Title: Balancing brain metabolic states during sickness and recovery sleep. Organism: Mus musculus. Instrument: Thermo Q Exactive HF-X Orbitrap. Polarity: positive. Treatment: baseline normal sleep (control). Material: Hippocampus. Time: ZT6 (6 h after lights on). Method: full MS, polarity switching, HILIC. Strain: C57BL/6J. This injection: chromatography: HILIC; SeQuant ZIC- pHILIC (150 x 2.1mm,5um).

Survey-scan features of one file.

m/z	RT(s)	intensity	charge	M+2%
250.0918	485	3.3e5	-	-
196.0604	485	3.0e5	-	-
322.1062	486	1.9e6	1	-
348.0686	486	1.6e6	1	-
423.1822	486	9.6e5	1	-
641.2001	486	7.8e5	1	-
543.1820	486	7.1e5	1	-
214.0705	486	3.6e5	-	-
151.0389	486	2.8e5	-	-
414.0863	486	2.7e5	-	-
232.0812	486	2.7e5	-	-
349.1170	489	5.2e6	1	4
314.0840	489	9.0e5	-	-
261.1189	489	5.8e5	-	-
132.0654	489	4.4e5	-	-
198.0971	490	3.5e5	-	-
176.1280	490	3.4e5	-	-
212.1115	490	3.3e5	-	-
176.0916	492	1.1e6	-	-
148.0603	492	5.4e5	-	-
171.0957	492	3.6e5	-	-
144.9821	493	1.7e6	-	-
254.9481	493	2.8e5	-	-
162.1123	494	2.1e6	-	-
174.0396	494	1.4e6	1	-
170.0923	495	4.7e6	-	-
385.1282	495	4.5e6	1	3
177.0392	495	3.6e6	-	-
176.9712	495	3.0e6	-	-
308.0905	495	2.8e6	-	-
132.1018	495	2.7e6	-	-
102.0548	495	1.7e6	-	-
193.9977	495	1.0e6	-	-
90.0549	495	5.1e5	-	-
282.0986	495	4.8e5	-	-
203.0548	495	4.1e5	-	-
146.0447	495	2.7e5	-	-
125.0759	497	5.4e6	-	-
263.0733	497	2.6e6	1	-
86.0600	497	1.7e6	-	-
134.0811	497	1.7e6	-	-
198.9530	497	5.8e5	-	-
384.1494	497	2.8e5	-	-
156.0290	497	2.8e5	-	-
209.0766	497	2.6e5	-	-
74.0599	498	3.6e6	-	-
210.0608	498	3.1e6	1	29
187.0600	498	9.0e5	-	-
199.0211	498	7.4e5	-	-
298.0391	498	7.0e5	-	-
97.0284	498	6.7e5	-	-
169.0494	498	6.3e5	-	-
215.0940	498	5.1e5	-	-
263.0021	498	4.5e5	-	-
376.0164	498	3.3e5	-	-
120.0736	498	2.7e5	-	-
279.0472	498	2.7e5	-	-
290.1341	499	1.5e6	1	-
212.0890	499	1.3e6	-	-
223.0810	499	7.2e5	-	-
178.0425	499	4.0e5	-	-
240.1074	499	3.3e5	-	-
85.0283	499	3.2e5	-	-
255.0164	499	3.0e5	-	-
205.0706	499	2.9e5	-	-
124.0869	500	4.1e6	-	-
162.1124	500	1.9e6	-	-
212.0693	500	1.0e6	-	-
389.1036	500	8.9e5	1	-
361.0566	500	7.9e5	-	-
122.0843	500	5.6e5	-	-
168.0766	500	5.2e5	-	-
383.0386	500	4.9e5	-	-
233.1494	500	4.2e5	-	-
309.0939	500	4.1e5	-	-
111.0440	500	3.7e5	-	-
622.7867	500	3.6e5	2	-
98.0712	500	3.3e5	-	-
161.0919	500	3.2e5	-	-
302.9946	500	2.9e5	-	-
104.0618	500	2.7e5	-	-
212.1129	500	2.6e5	-	-
265.0849	501	2.2e6	1	-
364.1166	501	1.0e6	1	-
360.1494	501	9.6e5	1	-
480.1149	501	6.5e5	-	-
574.0939	501	6.1e5	-	-
135.1014	502	2.6e6	-	-
212.0986	502	2.0e6	-	-
148.0038	502	1.9e6	-	-
95.0127	502	1.1e6	-	-
212.1206	502	1.1e6	-	-
212.1024	502	1.0e6	-	-
141.0181	502	8.6e5	-	-
212.1039	502	5.3e5	-	-
129.0181	502	4.8e5	-	-
304.0830	502	3.4e5	-	-
447.1163	502	2.6e5	-	-
127.0801	502	2.6e5	-	-
124.0726	503	2.2e6	1	-
194.0658	503	1.7e6	-	-
296.0971	503	1.7e6	1	-
118.1225	503	1.5e6	-	-
212.0902	503	1.5e6	-	-
203.1388	503	5.4e5	-	-
124.0789	503	4.9e5	-	-
121.0625	503	4.9e5	-	-
301.1076	503	4.3e5	-	-
125.0871	503	3.7e5	-	-
301.9854	503	3.3e5	-	-
346.1061	503	2.7e5	-	-
78.0671	504	2.3e6	-	-
245.0800	504	1.7e6	-	-
773.0764	504	9.5e5	-	-
276.1913	504	7.9e5	-	-
523.0471	504	6.8e5	-	-
495.1087	504	6.4e5	-	-
250.0905	504	5.4e5	-	-
398.0324	504	5.0e5	-	-
775.0717	504	3.4e5	-	-
304.1498	504	2.9e5	-	-
107.0653	506	5.4e6	-	-
620.1233	506	6.1e5	-	-
552.0825	506	4.9e5	-	-
247.1285	506	3.5e5	-	-
166.0862	506	3.3e5	-	-
106.0862	506	2.8e5	-	-
241.1292	507	2.8e6	1	-
563.5722	507	3.9e5	-	-
205.1182	507	3.0e5	-	-
170.0575	508	4.9e6	-	-
250.0854	508	3.0e5	-	-
191.1024	509	4.2e6	1	-
124.9996	509	2.2e6	-	-
442.1273	509	1.3e6	-	-
697.0999	509	7.0e5	-	-
86.0955	509	5.6e5	-	-
689.0876	509	4.4e5	-	-
116.1433	509	3.2e5	-	-
111.1167	510	7.4e5	-	-
938.6149	510	6.0e5	-	-
126.0097	511	4.8e6	-	-
688.5865	511	1.3e6	1	-
126.0284	511	1.2e6	-	-
518.0916	511	1.2e6	-	-
698.0984	511	5.0e5	-	-
258.1250	512	3.3e6	-	-
108.0113	512	3.1e6	-	-
393.0769	512	2.2e6	-	-
876.1081	512	1.7e6	1	60
174.0872	512	1.7e6	-	-
126.0156	512	1.2e6	-	-
768.1203	512	1.1e6	1	-
814.5991	512	1.1e6	-	-
378.0465	512	7.8e5	-	-
258.0974	513	5.5e6	-	-
628.0750	513	1.8e6	-	-
813.6009	513	1.2e6	2	-
169.0440	513	5.5e5	-	-
127.0212	514	5.0e6	-	-
361.0868	514	4.5e6	-	-
261.6044	514	3.0e6	-	-
127.0189	514	2.9e6	-	-
751.0938	514	2.3e6	1	-
86.0963	514	1.9e6	-	-
145.0442	514	1.6e6	-	-
233.1131	514	1.5e6	-	-
102.1277	514	1.1e6	-	-
469.1970	514	9.0e5	-	-
140.0106	514	7.7e5	-	-
166.0622	514	6.1e5	-	-
515.2123	516	4.5e6	-	-
283.1095	516	3.4e6	-	-
262.6044	516	2.0e6	-	-
240.0994	516	1.3e6	-	-
627.0802	516	1.3e6	-	-
440.0602	516	7.7e5	-	-
327.0074	516	6.0e5	-	-
80.9637	516	4.5e5	-	-
336.0867	517	3.9e6	-	-
98.9841	517	3.4e6	-	-
256.9080	517	2.3e6	-	-
259.3198	517	2.1e6	-	-
258.1867	518	1.7e6	-	-
230.0955	521	4.7e6	-	-
131.6364	521	4.1e6	-	-
87.0786	521	1.8e6	-	-
426.0470	521	1.8e6	-	-
72.0550	521	9.6e5	-	-
133.0830	522	4.7e6	-	-
131.6353	523	2.0e6	-	-
87.0787	525	3.8e6	-	-
94.0620	525	2.0e6	-	-
65.7854	525	1.8e6	-	-
65.7858	525	1.4e6	-	-
132.5188	526	4.9e6	-	-
350.0743	526	3.1e6	-	-
115.0502	526	2.7e6	-	-
132.5204	526	2.3e6	-	-
348.1217	526	1.2e6	-	-
348.0168	526	1.1e6	-	-
238.9879	526	9.6e5	-	-
479.1390	527	6.0e6	1	-
264.1428	527	2.3e6	-	-
238.9840	527	8.8e5	-	-
349.0667	528	3.8e6	-	-
72.0553	528	2.2e6	-	-
343.1642	529	3.8e6	-	-
87.0160	529	2.1e6	-	-
87.0168	529	1.9e6	-	-
130.1590	529	1.5e6	-	-
370.0515	529	1.0e6	-	-
112.9997	530	2.0e6	-	-
261.1443	531	2.9e6	-	-
136.0216	531	1.7e6	-	-
255.1448	532	2.2e6	-	-
110.0270	532	2.1e6	-	-
83.0603	533	4.5e6	-	-
655.1531	533	2.6e6	-	-
245.0588	533	1.3e6	-	-
559.1575	533	1.1e6	-	-
519.1784	535	1.3e6	-	-
233.0588	536	4.3e6	-	-
123.0552	536	3.0e6	-	-
189.1233	536	2.4e6	-	-
162.0219	536	2.3e6	-	-
120.0655	536	2.1e6	-	-
542.0679	536	2.1e6	-	-
291.0641	536	2.0e6	-	-
428.0361	536	1.1e6	-	-
290.0801	536	9.6e5	-	-
77.0213	537	4.0e6	-	-
130.0461	537	3.6e6	-	-
309.0885	537	3.5e6	-	-
77.0220	537	3.2e6	-	-
130.0441	537	1.3e6	-	-
77.2721	537	5.3e5	-	-
130.0545	538	3.2e6	-	-
100.0215	538	1.3e6	-	-
170.0923	538	1.3e6	-	-
308.1050	538	1.3e6	-	-
142.0321	538	1.2e6	-	-
130.0573	539	1.9e6	-	-
130.0592	539	1.5e6	-	-
116.1433	539	4.3e5	-	-
330.0726	541	4.5e6	1	-
146.5590	541	2.0e6	-	-
147.5964	541	2.0e6	-	-
358.1638	541	1.7e6	-	-
454.1594	541	1.3e6	-	-
112.0392	541	8.6e5	-	-
129.6195	541	7.9e5	-	-
130.4823	541	6.9e5	-	-
85.0518	541	5.3e5	-	-
84.0506	543	2.0e6	-	-
169.0582	543	1.8e6	-	-
84.0428	543	1.3e6	-	-
346.0464	543	6.4e5	-	-
148.0450	545	5.4e6	-	-
148.0563	545	4.1e6	-	-
148.0652	545	2.7e6	-	-
85.0283	545	2.5e6	-	-
489.1922	545	1.3e6	-	-
172.0603	545	6.6e5	-	-
213.0943	545	6.1e5	-	-
107.0603	545	5.1e5	-	-
133.0607	546	5.4e6	-	-
69.0335	546	5.1e6	-	-
80.0494	546	3.6e6	1	-
131.0338	546	2.0e6	-	-
127.0389	546	1.6e6	-	-
425.0439	546	8.2e5	-	-
115.0753	546	6.7e5	-	-
367.1492	547	1.5e6	-	-
105.0672	547	1.4e6	-	-
147.5374	547	8.0e5	-	-
365.1049	548	3.5e6	-	-
82.0651	548	2.4e6	-	-
190.1185	548	1.5e6	-	-
97.0284	548	1.2e6	-	-
145.0495	548	1.0e6	-	-
84.0509	548	7.5e5	-	-
136.0636	548	7.4e5	-	-
68.0495	549	2.1e6	-	-
148.0695	549	1.6e6	-	-
295.1132	549	1.3e6	-	-
170.0422	549	1.1e6	-	-
381.0790	549	9.1e5	-	-
80.0494	550	4.8e6	1	-
207.1337	550	1.4e6	-	-
251.1235	550	7.7e5	-	-
256.0924	550	6.2e5	-	-
79.0212	550	6.0e5	-	-
195.0878	550	4.9e5	-	-
90.0549	551	4.1e6	-	-
315.1579	551	3.9e6	-	-
446.1862	551	2.8e6	-	-
128.0705	551	2.6e6	-	-
768.1216	551	1.0e6	-	-
470.1432	551	6.9e5	-	-
184.0678	552	3.7e6	-	-
184.0624	552	7.5e5	-	-
103.7626	552	5.4e5	-	-
348.0034	552	4.5e5	-	-
184.0543	553	4.7e6	1	-
326.0215	553	3.9e6	-	-
184.0586	553	1.0e6	-	-
156.0419	553	7.1e5	-	-
156.1383	553	6.8e5	-	-
389.9928	553	6.4e5	-	-
245.1130	553	4.5e5	-	-
280.1621	553	4.3e5	-	-
183.3482	553	3.5e5	-	-
395.1606	555	1.2e6	-	-
427.1054	555	8.1e5	-	-
158.1699	555	4.0e5	-	-
124.9998	556	4.9e6	-	-
86.0964	556	2.1e6	-	-
206.0552	556	1.8e6	-	-
184.8014	556	7.7e5	-	-
183.3492	556	7.7e5	-	-
104.1068	556	6.2e5	-	-
190.0495	556	2.8e5	-	-
279.1183	557	3.9e6	1	-
399.1287	557	2.4e6	-	-
134.0561	557	1.6e6	-	-
423.0740	557	1.2e6	-	-
134.0404	557	1.1e6	-	-
358.0116	557	8.7e5	-	-
265.1027	557	6.4e5	-	-
222.0290	557	6.2e5	-	-
345.0716	557	4.8e5	-	-
407.1141	557	4.6e5	-	-
241.1543	557	3.8e5	-	-
446.1190	557	3.3e5	-	-
184.0922	558	2.7e6	-	-
176.0488	558	2.5e6	-	-
176.0726	558	2.4e6	-	-
184.0808	558	2.2e6	-	-
184.0841	558	1.1e6	-	-
184.0610	558	8.4e5	-	-
123.1167	558	7.6e5	-	-
116.1433	558	4.1e5	-	-
129.1103	558	3.0e5	-	-
184.0683	559	5.7e6	-	-
70.0287	559	3.2e6	-	-
351.1029	559	2.3e6	-	-
158.0395	559	1.1e6	-	-
184.0869	559	1.1e6	-	-
345.1052	559	7.6e5	-	-
355.2837	559	6.6e5	-	-
195.1225	559	6.0e5	-	-
263.0499	559	4.4e5	-	-
144.0655	560	4.1e6	-	-
455.0640	560	1.7e6	-	-
135.0417	560	1.5e6	-	-
453.1004	560	7.5e5	-	-
159.0418	560	7.5e5	-	-
320.0364	560	7.1e5	-	-
242.0593	560	6.8e5	-	-
323.1081	560	6.3e5	-	-
384.0074	560	5.4e5	-	-
147.0788	560	4.3e5	-	-
151.1117	560	3.9e5	-	-
218.1103	560	2.9e5	-	-
467.0810	560	2.7e5	-	-
98.0236	561	4.8e6	-	-
251.0871	561	4.4e6	-	-
238.0449	561	3.5e6	-	-
198.0524	561	2.2e6	-	-
138.0581	561	1.7e6	-	-
373.0850	561	1.3e6	-	-
439.1044	561	1.3e6	-	-
98.0600	561	1.1e6	-	-
646.1739	561	9.7e5	-	-
476.1603	561	6.6e5	-	-
314.1027	561	6.6e5	-	-
91.0494	561	6.2e5	-	-
111.0552	561	5.1e5	-	-
323.0016	561	4.9e5	-	-
99.0076	561	4.1e5	-	-
263.0538	561	3.6e5	-	-
304.2881	561	3.1e5	-	-
461.0863	561	3.1e5	-	-
275.0522	562	1.2e6	-	-
193.0819	562	1.1e6	-	-
285.1048	562	9.0e5	-	-
106.0409	562	8.2e5	-	-
176.7365	562	7.3e5	-	-
175.3781	562	7.2e5	-	-
108.0540	562	5.3e5	-	-
405.0199	562	5.2e5	-	-
175.3761	562	4.3e5	-	-
329.0911	562	3.4e5	-	-
171.1127	564	5.0e6	-	-
107.0531	564	2.1e6	-	-
181.1083	564	7.8e5	-	-
175.0713	564	7.7e5	-	-
254.0187	564	6.1e5	-	-
310.0082	564	3.1e5	-	-
